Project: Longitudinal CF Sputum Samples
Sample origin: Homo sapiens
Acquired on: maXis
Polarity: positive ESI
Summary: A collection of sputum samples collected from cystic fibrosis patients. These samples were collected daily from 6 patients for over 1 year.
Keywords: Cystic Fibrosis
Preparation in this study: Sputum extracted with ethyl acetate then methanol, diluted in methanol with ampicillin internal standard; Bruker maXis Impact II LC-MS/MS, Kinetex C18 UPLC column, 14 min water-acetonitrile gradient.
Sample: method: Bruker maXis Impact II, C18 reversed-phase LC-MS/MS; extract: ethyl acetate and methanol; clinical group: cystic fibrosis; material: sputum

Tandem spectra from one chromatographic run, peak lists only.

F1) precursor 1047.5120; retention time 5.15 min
Product m/z    Height
169.1329       51
344.1837       92
345.1836       47
373.1544       43
458.2413       41
486.2344       66
487.2389       53
886.4884       50
932.4829       41
1047.5100      999

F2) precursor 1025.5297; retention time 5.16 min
Product m/z    Height
169.1315       534
183.1482       156
211.1432       264
344.1820       999
345.1856       180
373.1507       417
458.2433       389
486.2357       568
487.2383       162
540.3043       224

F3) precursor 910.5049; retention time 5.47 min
Product m/z    Height
169.1319       734
229.1538       999
230.1565       147
316.1281       315
345.1575       131
373.1487       590
374.1548       127
458.2412       488
486.2382       564
487.2392       194

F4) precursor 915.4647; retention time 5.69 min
Product m/z    Height
86.0942        553
169.1332       799
316.1315       999
373.1456       692
442.2670       553
486.2299       622
573.2690       645
574.7911       684
672.3531       776
915.4598       915

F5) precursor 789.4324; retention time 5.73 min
Product m/z    Height
86.0923        217
169.1320       215
229.1539       999
259.1071       145
316.1300       366
326.1708       237
373.1516       364
458.2408       173
486.2360       153
537.2679       231

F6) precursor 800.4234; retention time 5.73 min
Product m/z    Height
70.0600        150
86.0923        136
169.1327       151
229.1547       999
230.1589       178
316.1295       245
373.1518       292
458.2436       131
486.2330       163
537.2637       127

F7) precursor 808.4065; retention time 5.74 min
Product m/z    Height
229.1540       999
230.1570       205
487.2462       423
487.7502       189
523.2410       527
523.7416       302
587.7650       208
593.3292       195
623.7950       333
637.7887       215

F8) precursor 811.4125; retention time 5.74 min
Product m/z    Height
229.1536       999
487.2450       671
487.7481       336
523.2380       617
523.7400       460
565.7891       220
587.2679       245
623.7922       324
624.2924       478
811.4130       588

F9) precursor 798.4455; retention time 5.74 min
Product m/z    Height
70.0596        128
86.0917        208
169.1310       163
229.1537       999
230.1568       144
259.1050       138
316.1302       223
373.1517       272
458.2393       132
486.2364       117

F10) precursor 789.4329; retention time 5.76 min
Product m/z    Height
86.0915        315
169.1313       263
229.1548       999
259.1068       240
316.1302       407
326.1711       318
373.1518       448
458.2396       232
486.2359       209
537.2689       270

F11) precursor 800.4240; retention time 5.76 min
Product m/z    Height
169.1345       140
229.1542       999
230.1588       101
259.1115       175
316.1284       150
326.1754       107
373.1521       261
458.2377       107
480.2193       94
486.2355       111

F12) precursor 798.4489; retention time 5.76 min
Product m/z    Height
86.0913        196
169.1321       106
229.1542       999
230.1578       122
259.1088       141
316.1299       247
373.1517       287
458.2393       192
486.2401       165
537.2670       125

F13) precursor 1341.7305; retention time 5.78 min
Product m/z    Height
169.1290       103
217.1181       301
298.1797       130
304.1510       146
458.2337       119
486.2363       261
514.2880       999
515.2917       226
682.3558       153
820.4813       94

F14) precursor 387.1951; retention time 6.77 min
Product m/z    Height
101.0541       73
175.0139       999
176.0211       76
193.0256       67
227.0459       56
231.0794       128
275.0696       146
331.1311       635
332.1366       78
387.1930       48

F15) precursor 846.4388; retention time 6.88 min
Product m/z    Height
119.0822       193
129.0516       27
135.0767       106
281.1384       37
415.2113       112
416.2150       31
437.1949       999
438.1970       162
807.9988       21

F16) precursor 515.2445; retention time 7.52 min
Product m/z    Height
86.0891        95
95.0807        31
104.1028       340
123.0371       45
124.9981       65
181.0806       33
184.0721       999
258.1108       46
337.2739       57
502.3306       35

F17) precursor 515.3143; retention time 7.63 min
Product m/z    Height
86.0915        166
95.0799        108
104.1042       133
146.9787       964
184.0734       101
240.0965       118
257.2506       114
313.2741       999
314.2776       214
459.2483       431

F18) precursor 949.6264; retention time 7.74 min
Product m/z    Height
104.1029       374
184.0723       339
313.2765       69
459.2517       211
460.2555       82
478.3362       70
496.3411       999
497.3454       201
518.3221       374
519.3257       159

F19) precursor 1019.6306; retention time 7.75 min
Product m/z    Height
104.1030       271
184.0731       220
459.2481       174
460.2530       82
478.3279       75
496.3407       999
497.3434       246
518.3189       336
519.3272       122
520.3345       79

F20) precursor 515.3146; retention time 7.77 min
Product m/z    Height
86.0916        80
104.1029       552
146.9789       214
184.0721       60
313.2744       283
314.2796       43
415.2228       55
459.2487       999
460.2531       164
478.3312       87

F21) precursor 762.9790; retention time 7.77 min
Product m/z    Height
104.1029       999
184.0705       104
459.2475       838
460.2508       135
478.3264       119
485.7751       111
496.3433       181
515.3162       131
518.3203       601
519.3252       107

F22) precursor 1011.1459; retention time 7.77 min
Product m/z    Height
104.1030       512
184.0704       67
459.2507       513
460.2530       86
478.3253       60
496.3419       237
510.3582       71
515.3071       105
518.3226       999
519.3258       230

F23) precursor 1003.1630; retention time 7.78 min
Product m/z    Height
104.1026       502
184.0711       249
339.2852       100
459.2487       552
460.2491       105
478.3303       82
496.3417       999
497.3488       181
518.3220       755
519.3225       184

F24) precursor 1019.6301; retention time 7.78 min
Product m/z    Height
104.1021       391
184.0713       390
459.2474       382
460.2560       94
461.2555       57
496.3390       999
497.3463       323
518.3224       685
519.3270       190
521.3358       55

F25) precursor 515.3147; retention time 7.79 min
Product m/z    Height
86.0924        102
104.1030       474
123.0366       53
146.9792       184
184.0718       45
209.0741       52
313.2747       372
314.2743       54
459.2476       999
460.2565       144

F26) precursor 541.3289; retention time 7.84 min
Product m/z    Height
86.0923        135
95.0815        107
104.1024       102
146.9792       999
181.0814       104
184.0703       116
339.2918       766
340.2852       95
485.2659       453
486.2652       86

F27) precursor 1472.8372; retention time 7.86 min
Product m/z    Height
214.1173       117
328.1628       181
396.2327       82
496.2527       214
544.3362       124
592.3118       103
609.3336       999
610.3406       342
611.3413       95
770.9361       141

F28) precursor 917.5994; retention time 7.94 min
Product m/z    Height
266.2849       255
284.2980       204
339.2885       999
340.2940       236
438.2986       576
480.3069       204
482.2607       474
482.3589       691
677.9800       210
789.9897       206

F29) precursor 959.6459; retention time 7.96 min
Product m/z    Height
104.1033       254
184.0724       357
438.2957       48
480.3396       28
485.2675       56
504.3462       60
522.3560       999
523.3629       234
524.3589       53
544.3408       102

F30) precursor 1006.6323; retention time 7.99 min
Product m/z    Height
104.1035       187
184.0712       394
485.2599       58
504.3488       124
522.3566       999
523.3601       328
524.3651       61
529.2468       112
585.1876       133
823.4109       60

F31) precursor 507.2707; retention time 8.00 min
Product m/z    Height
104.1033       158
124.9974       137
176.9910       330
184.0712       999
195.0015       854
269.0375       154
313.2735       608
314.2809       231
433.2274       90
507.2711       602

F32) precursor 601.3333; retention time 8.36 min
Product m/z    Height
81.0630        41
98.9785        47
123.0412       38
155.0081       203
181.0787       44
197.0792       44
237.1082       52
341.3047       999
342.1654       39
342.3089       272

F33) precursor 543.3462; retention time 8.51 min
Product m/z    Height
86.0932        79
104.1030       376
105.1058       51
146.9796       181
184.0721       68
237.1102       66
341.3047       229
342.3115       84
487.2803       999
488.2843       155

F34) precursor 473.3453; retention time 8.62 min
Product m/z    Height
123.0367       55
137.0544       54
267.1145       55
473.3440       999

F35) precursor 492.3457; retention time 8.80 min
Product m/z    Height
98.9796        99
111.0763       77
155.0077       117
209.0828       76
320.3329       999
321.3364       210
338.3433       331
339.3476       85
418.3030       85
492.3432       79

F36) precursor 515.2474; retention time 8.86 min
Product m/z    Height
98.9794        82
109.0977       51
155.0083       132
173.0196       81
176.9894       35
181.0815       38
237.1110       37
247.0575       39
341.3053       999
342.3072       270

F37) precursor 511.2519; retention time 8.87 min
Product m/z    Height
98.9811        205
104.1029       74
109.0975       98
123.0388       43
155.0100       114
163.0697       46
173.0208       84
197.0750       44
341.3067       999
342.3131       199

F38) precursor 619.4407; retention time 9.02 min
Product m/z    Height
197.0745       63
277.1473       37
279.1171       40
309.1640       39
361.2773       37
477.9990       44
540.0089       51
619.4406       999

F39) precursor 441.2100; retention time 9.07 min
Product m/z    Height
89.0580        425
109.0937       343
123.0375       999
137.0545       328
151.1121       285
193.0827       304
251.1297       304

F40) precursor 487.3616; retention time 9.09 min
Product m/z    Height
99.0407        51
123.0404       105
123.0756       73
487.3612       999

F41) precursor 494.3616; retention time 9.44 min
Product m/z    Height
121.0585       90
123.0367       96
155.0083       77
163.0681       63
195.0601       67
322.3451       999
323.3502       264
340.3593       114
349.1605       67
476.3509       70

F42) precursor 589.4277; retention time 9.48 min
Product m/z    Height
123.0366       141
137.0542       74
181.0830       47
197.0781       57
223.0934       47
255.1184       57
267.1497       47
269.1413       73
329.1525       85
589.4274       999

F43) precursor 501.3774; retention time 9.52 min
Product m/z    Height
123.0373       47
195.0994       40
237.1127       46
239.1246       42
305.1331       37
501.3810       999

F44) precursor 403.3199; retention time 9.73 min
Product m/z    Height
95.0800        62
98.9803        182
123.0787       54
141.0906       55
155.0038       72
403.3187       999

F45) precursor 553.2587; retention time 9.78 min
Product m/z    Height
123.0366       131
123.0781       70
137.0548       83
181.0800       96
207.0991       168
209.0760       72
253.1058       72
419.1862       85
550.6264       121
553.2570       999

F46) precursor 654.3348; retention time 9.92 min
Product m/z    Height
337.0233       179
393.0877       257
469.1158       65
525.1806       246
526.1840       76
581.2448       999
582.2474       331
583.2484       67
637.3061       378
638.3086       159

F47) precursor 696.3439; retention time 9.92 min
Product m/z    Height
337.0247       90
393.0885       147
394.0900       35
525.1791       154
581.2435       547
582.2463       164
637.3043       257
638.3131       99
659.2881       999
660.2928       218

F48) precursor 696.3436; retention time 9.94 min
Product m/z    Height
184.0718       62
337.0254       49
393.0869       130
525.1789       146
581.2444       520
582.2451       149
637.3055       219
638.3096       91
659.2886       999
660.2890       245

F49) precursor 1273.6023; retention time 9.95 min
Product m/z    Height
581.2454       349
582.2430       71
637.3049       999
638.3079       392
639.3242       87
640.3215       26

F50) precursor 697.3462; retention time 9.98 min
Product m/z    Height
123.0378       106
184.0719       999
209.0777       120
237.1102       108
293.1687       62
295.1520       64
337.1582       59
423.1981       62
659.2914       205
660.2923       59

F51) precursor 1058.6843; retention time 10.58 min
Product m/z    Height
264.2694       111
282.2798       317
300.2952       93
536.5036       205
554.5153       999
555.5187       248
556.5233       109
572.5270       851
573.5277       272
574.5352       86

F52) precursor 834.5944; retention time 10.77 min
Product m/z    Height
123.0392       117
184.0727       334
236.2368       999
237.2412       188
254.2460       209
264.2694       622
265.2719       139
474.4695       133
492.4799       496
493.4892       111

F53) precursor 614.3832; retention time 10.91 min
Product m/z    Height
123.0393       127
126.0499       131
138.0532       603
168.0643       176
204.0863       108
209.0777       93
252.2691       156
264.2685       999
265.2709       180
282.2779       211

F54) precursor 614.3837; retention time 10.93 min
Product m/z    Height
126.0510       134
138.0523       721
139.0571       102
144.0632       134
168.0641       158
181.0827       125
252.2690       181
264.2687       999
265.2726       271
282.2777       126

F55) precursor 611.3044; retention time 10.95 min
Product m/z    Height
123.0380       258
138.0524       446
168.0632       141
181.0844       123
193.0831       175
223.0940       143
264.2693       999
265.2762       113
282.2766       168
325.1586       142

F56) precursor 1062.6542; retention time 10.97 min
Product m/z    Height
137.0521       48
184.0706       64
195.0990       39
250.1154       40
419.2071       37
728.5240       55
729.5209       78
900.5870       48
1062.6562      999

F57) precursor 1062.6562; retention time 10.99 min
Product m/z    Height
123.0378       67
137.0583       56
146.9787       62
184.0708       171
697.5178       43
706.5449       59
728.5205       58
729.5205       47
1062.6530      999

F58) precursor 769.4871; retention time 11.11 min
Product m/z    Height
123.0386       55
137.0553       48
181.0814       46
184.0714       999
185.0762       61
209.0791       44
237.1098       48
255.1202       55
491.2674       55
769.4878       257

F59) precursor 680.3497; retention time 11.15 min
Product m/z    Height
223.0516       79
271.2060       71
279.1137       125
335.1764       56
453.1234       85
509.1850       232
510.1918       57
565.2469       58
643.2943       999
644.2942       224

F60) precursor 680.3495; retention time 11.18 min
Product m/z    Height
184.0726       244
193.0828       77
223.0513       81
279.1169       176
335.1811       67
453.1270       125
509.1912       273
510.1936       64
643.2944       999
644.2963       215
